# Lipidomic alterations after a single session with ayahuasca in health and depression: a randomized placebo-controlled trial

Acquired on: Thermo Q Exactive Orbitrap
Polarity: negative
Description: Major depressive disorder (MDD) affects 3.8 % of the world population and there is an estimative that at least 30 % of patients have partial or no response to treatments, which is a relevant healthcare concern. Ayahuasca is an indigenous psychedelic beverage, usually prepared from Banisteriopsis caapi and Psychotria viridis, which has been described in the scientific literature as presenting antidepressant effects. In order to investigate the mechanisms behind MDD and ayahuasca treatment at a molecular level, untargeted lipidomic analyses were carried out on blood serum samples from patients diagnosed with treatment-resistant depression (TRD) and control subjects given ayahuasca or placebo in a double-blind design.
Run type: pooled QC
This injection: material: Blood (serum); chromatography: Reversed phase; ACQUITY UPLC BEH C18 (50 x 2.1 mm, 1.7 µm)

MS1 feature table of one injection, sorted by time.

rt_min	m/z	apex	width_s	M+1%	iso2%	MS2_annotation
13.08	173.045	1.0e6	74	-	-
13.08	540.321	8.0e5	37	-	-
13.08	273.098	6.4e5	14	-	-
13.09	225.927	1.1e6	19	-	-
13.09	168.914	9.9e5	25	-	-
13.09	170.911	6.5e5	28	-	-
13.09	137.027	5.4e5	9	-	-
13.10	441.263	1.1e7	22	27	37
13.10	483.310	1.0e6	31	38	-
13.11	468.282	5.9e6	25	30	7
13.11	188.035	6.2e5	16	-	-
13.13	513.302	1.0e6	26	-	-
13.13	202.997	8.1e5	28	-	-
13.15	245.103	1.0e6	23	-	-	C11H17O6-
13.16	137.027	6.9e5	3	-	-
13.16	355.011	5.3e5	16	-	-
13.18	353.014	1.3e6	21	-	-
13.18	444.262	1.2e6	21	-	-
13.18	159.066	1.1e6	102	-	-
13.18	390.001	4.6e5	13	-	-
13.21	119.947	2.8e6	30	-	-
13.21	269.088	1.1e6	100	-	-
13.21	362.982	9.2e5	14	-	-
13.21	440.964	5.6e5	13	-	-
13.22	356.965	2.0e6	23	-	-
13.22	118.969	1.1e6	21	-	-
13.22	229.108	8.1e5	96	-	-
13.23	465.307	2.1e7	26	31	-
13.23	280.979	7.2e5	15	-	-
13.24	358.962	8.1e5	16	-	-
13.24	469.029	7.5e5	13	-	-
13.24	405.286	7.1e5	18	30	-
13.25	305.023	4.2e6	16	9	-
13.25	143.991	2.6e6	21	-	-
13.25	239.054	5.2e5	11	-	-
13.26	116.972	3.1e6	24	-	-
13.26	387.026	2.3e6	13	13	-
13.26	157.050	1.9e6	18	-	-
13.26	143.021	7.6e5	22	-	-
13.26	143.035	7.3e5	11	-	-
13.26	520.971	6.3e5	16	-	-
13.28	141.017	7.7e7	42	-	-
13.28	145.051	3.6e6	18	-	-
13.28	194.956	2.5e6	36	-	-
13.28	274.962	2.2e6	24	-	-
13.28	465.987	6.5e5	13	-	-
13.29	219.977	3.9e6	61	-	-
13.29	438.967	1.3e6	17	15	-
13.29	383.984	1.2e6	17	-	-
13.30	223.020	4.5e6	20	-	-
13.30	301.981	1.4e6	26	-	-
13.30	230.028	5.8e5	11	-	-
13.30	434.932	5.1e5	13	-	-
13.30	178.978	4.7e5	53	-	-
13.31	463.012	4.9e6	19	14	-
13.31	142.020	3.4e6	40	-	-
13.31	545.015	2.2e6	17	15	-
13.31	451.292	1.5e6	19	-	-
13.31	467.305	1.3e6	24	-	-
13.31	176.981	1.1e6	45	-	-
13.31	121.944	9.4e5	32	-	-
13.31	627.018	8.1e5	14	-	-
13.31	574.966	6.6e5	13	-	-
13.31	276.959	6.5e5	23	-	-
13.31	750.544	4.9e5	6	-	-
13.32	227.053	8.2e5	13	-	-
13.32	232.924	6.3e5	15	-	-
13.32	291.008	5.3e5	15	-	-
13.32	300.080	4.8e5	22	-	-
13.33	400.998	1.0e6	17	26	26
13.35	381.009	1.2e7	22	11	3
13.35	192.958	7.2e6	39	-	-
13.35	531.000	6.2e5	15	-	-
13.35	318.995	5.1e5	16	-	-
13.35	541.973	4.7e5	16	-	-
13.36	127.001	3.5e6	14	-	-
13.36	202.029	8.1e5	6	-	-
13.36	373.010	5.2e5	10	-	-
13.36	309.032	5.0e5	9	-	-
13.37	254.961	4.8e5	15	-	-
13.38	352.929	1.3e6	14	-	-
13.38	606.986	9.0e5	11	-	-
13.38	459.970	7.8e5	17	-	-
13.38	238.990	4.7e5	19	-	-
13.39	284.990	3.7e6	12	7	-
13.39	448.997	1.4e6	13	-	-
13.41	366.993	2.1e6	14	-	-
13.41	187.010	1.9e6	14	15	-
13.41	254.949	1.1e6	14	-	-
13.41	377.966	9.5e5	20	-	-
13.41	394.982	8.9e5	10	31	-
13.41	514.954	5.5e5	16	-	-
13.41	434.948	5.4e5	16	-	-
13.41	650.951	5.4e5	10	-	-
13.42	202.987	1.1e7	22	7	-
13.42	236.992	3.4e6	14	13	-
13.42	360.976	3.2e6	12	9	-
13.42	476.984	2.1e6	11	29	36
13.42	524.982	1.8e6	11	-	-
13.42	703.005	6.9e5	17	-	-
13.42	217.017	6.9e5	20	-	-
13.42	672.934	4.8e5	12	-	-
13.43	283.029	6.4e6	24	-	-
13.43	621.001	2.4e6	15	23	-
13.43	442.980	2.0e6	10	-	-
13.43	432.951	1.4e6	15	-	-
13.43	285.026	1.0e6	18	-	-
13.43	281.249	9.7e5	5	-	-
13.43	302.999	8.3e5	22	-	-
13.43	269.013	7.3e5	14	-	-
13.43	334.970	7.2e5	12	-	-
13.43	174.992	6.1e5	25	-	-
13.44	299.006	3.2e7	27	9	2
13.44	538.998	6.9e6	14	14	-
13.44	350.948	1.7e6	14	-	-
13.44	344.999	1.4e6	11	-	-
13.44	365.031	1.4e6	22	25	-
13.44	600.969	8.3e5	9	-	-
13.44	379.003	7.8e5	11	-	-
13.44	352.945	7.1e5	12	-	-
13.44	270.926	6.8e5	11	-	-
13.44	216.917	6.1e5	16	-	-
13.44	447.035	6.0e5	19	30	-
13.44	427.002	5.2e5	9	-	-
13.44	754.936	5.0e5	9	-	-
13.44	554.971	4.8e5	7	-	-
13.45	201.025	4.1e7	25	10	2
13.45	374.992	3.5e7	18	12	2
13.45	456.995	1.5e7	15	14	-
13.45	359.015	1.4e7	15	21	-
13.45	441.018	3.7e6	13	-	-
13.45	523.021	1.4e6	12	34	-
13.45	574.951	9.5e5	5	-	-
13.45	778.991	9.3e5	7	-	-
13.45	203.983	9.2e5	20	-	-
13.45	681.010	7.0e5	12	46	-
13.45	396.983	6.4e5	14	-	-
13.45	314.980	5.7e5	12	-	-
13.45	814.944	4.7e5	6	-	-
13.47	614.984	5.0e6	15	19	6
13.47	517.004	2.9e6	15	-	-
13.47	378.985	1.7e6	16	11	-
13.47	568.948	1.6e6	9	-	-
13.47	284.030	9.3e5	22	20	-
13.47	656.955	6.4e5	11	-	-
13.48	696.988	2.3e6	13	-	-
13.48	216.994	1.1e6	24	-	-
13.48	216.920	5.2e5	19	-	-
13.48	217.091	5.1e5	6	-	-
13.49	599.007	1.6e6	15	30	23
13.49	343.037	1.1e6	15	33	29
13.49	460.988	6.7e5	19	-	-
13.49	459.000	4.8e5	11	-	-
13.49	443.015	4.7e5	15	-	-
13.50	532.981	5.8e6	15	15	-
13.50	203.023	5.8e6	25	-	-
13.50	220.996	5.2e6	25	-	-
13.50	361.011	1.7e6	14	17	-
13.50	690.970	1.2e6	15	24	-
13.50	772.974	1.1e6	14	25	-
13.50	442.020	8.5e5	15	-	-
13.50	518.006	8.4e5	12	-	-
13.50	501.026	6.7e5	12	47	41
13.51	217.003	2.4e8	28	7	1
13.51	674.993	5.8e5	12	41	-
13.51	519.002	4.9e5	14	-	-
13.53	854.976	4.8e5	13	-	-
13.54	234.976	6.0e5	24	-	-
13.55	217.014	1.5e6	25	-	-
13.55	224.993	4.7e5	19	-	-
13.60	217.091	4.9e5	7	-	-
13.65	132.868	8.6e5	14	-	-
13.65	123.902	6.2e5	15	-	-
13.65	134.865	5.8e5	13	-	-
13.69	189.979	7.2e5	4	-	-
13.76	194.928	7.6e5	6	-	-
13.77	254.949	8.6e5	6	-	-
13.77	276.931	8.1e5	5	-	-
13.77	200.945	5.0e5	6	-	-
13.80	146.966	2.0e7	17	-	-
